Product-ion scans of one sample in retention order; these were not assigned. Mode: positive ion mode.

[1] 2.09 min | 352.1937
69.0705[3.9]
73.0290[2.1]
73.0654[1.8]
84.9602[23.0]
88.0454[1.1]
102.9706[3.6]
120.9810[1.1]
220.1157[1.2]
238.1260[52.0]
283.1326[4.3]
301.1432[14.0]
311.1279[1.4]
319.1539[8.9]
329.1383[13.3]
347.1488[5.5]
352.1940[100.0]

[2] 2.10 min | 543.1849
70.0658[2.4]
185.0421[4.8]
241.0296[2.1]
269.0583[4.4]
289.1495[2.1]
299.0516[7.7]
299.1049[4.4]
303.3124[2.4]
303.3448[2.7]
309.0926[3.9]
317.0623[28.1]
317.1122[2.5]
318.0654[3.8]
319.0692[2.4]
335.0794[12.4]
511.2851[4.1]
515.3170[4.3]
543.1827[100.0]

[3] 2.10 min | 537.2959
84.9602[74.9]
86.0969[2.6]
102.9707[10.4]
120.9806[2.0]
217.1308[8.0]
265.1243[3.6]
283.1327[19.3]
301.1434[65.4]
301.1833[2.0]
311.1284[9.1]
319.1085[2.1]
319.1540[48.1]
319.1968[2.1]
329.0927[2.1]
329.1383[100.0]
347.1490[40.8]
352.1543[3.3]
509.3021[2.5]

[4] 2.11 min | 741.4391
86.0969[9.1]
154.1589[16.5]
181.1703[8.5]
219.0950[7.1]
305.0959[3.8]
307.1140[3.7]
323.1066[2.9]
325.1220[10.1]
390.1872[18.4]
392.2022[12.3]
404.2022[14.0]
420.1984[4.3]
422.2119[4.2]
505.2864[7.9]
515.2692[7.5]
531.2599[4.0]
533.2819[100.0]
579.0350[6.7]

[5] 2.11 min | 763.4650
64.0825[4.4]
79.9415[4.0]
84.9603[33.6]
146.8866[4.4]
217.2027[31.8]
233.8033[5.3]
283.1317[10.1]
301.1442[32.4]
303.3312[11.5]
311.1274[9.4]
319.1544[24.0]
329.1385[100.0]
346.0958[8.3]
347.0983[8.0]
347.1490[38.7]

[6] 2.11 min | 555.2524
84.9604[4.6]
129.1018[2.6]
271.0958[15.4]
283.0798[4.4]
289.1072[7.8]
301.0892[91.1]
319.0999[100.0]
324.1046[2.4]
327.0656[2.8]
329.0837[14.2]
329.1337[3.2]
345.0937[3.5]
347.0950[23.7]

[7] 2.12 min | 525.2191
70.0660[5.2]
86.0971[3.4]
194.9851[2.4]
217.7817[3.1]
217.8074[4.6]
241.0278[2.4]
243.0247[2.5]
261.0359[4.5]
269.0592[12.2]
284.0251[2.7]
287.0696[5.0]
299.0504[24.8]
299.1053[2.4]
317.0613[100.0]
318.0642[4.3]
340.0772[2.7]
412.1357[2.5]
482.2146[4.3]

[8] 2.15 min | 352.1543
84.9602[100.0]
102.9706[12.9]
120.9812[2.5]
136.0621[6.5]
265.1253[2.1]
283.1329[16.8]
301.1433[52.3]
311.1278[4.6]
319.1541[33.9]
329.1382[52.1]
347.1487[24.8]

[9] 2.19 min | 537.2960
84.9602[73.1]
102.9706[9.5]
120.9812[2.3]
216.0546[2.3]
265.1205[2.8]
283.1327[21.3]
301.1433[64.8]
311.1279[9.1]
319.1539[41.9]
329.1382[100.0]
343.1542[2.2]
347.1487[46.3]
352.1538[3.6]
509.2977[3.0]

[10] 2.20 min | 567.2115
86.0968[4.8]
91.0546[4.8]
154.1583[3.3]
219.0993[10.6]
236.9987[5.1]
255.0656[4.1]
266.9902[6.9]
267.9995[7.6]
303.3312[5.4]
311.0504[14.2]
329.0628[24.8]
341.0436[4.5]
341.0876[4.0]
358.0875[6.8]
359.0529[100.0]
359.0982[9.9]
377.0636[10.2]
567.2109[47.4]

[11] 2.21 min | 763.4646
84.9602[37.4]
102.9703[4.5]
219.0036[8.1]
283.1331[9.2]
301.1434[30.3]
303.3302[2.4]
311.1280[6.8]
319.1541[25.7]
329.1385[100.0]
329.1834[4.6]
345.0913[2.7]
346.0918[3.9]
347.0950[4.8]
347.1485[43.9]
352.1524[2.8]
509.2979[5.0]
537.2806[2.3]
555.2474[2.7]

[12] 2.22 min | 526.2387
177.0999[3.4]
203.0792[1.5]
204.0745[5.3]
230.0900[5.6]
233.0775[2.0]
246.1215[8.1]
259.0800[5.1]
274.1085[2.0]
275.1114[24.3]
285.0963[1.3]
302.0981[2.1]
303.1060[2.0]
343.1740[9.0]
388.1954[21.6]
438.1743[7.4]
481.2172[27.5]
483.1951[7.2]
526.2385[100.0]

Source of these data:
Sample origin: Staphylococcus
Mass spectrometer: Q Exactive HF
Preparation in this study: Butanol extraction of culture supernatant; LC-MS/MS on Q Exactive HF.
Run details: medium: BM
Project: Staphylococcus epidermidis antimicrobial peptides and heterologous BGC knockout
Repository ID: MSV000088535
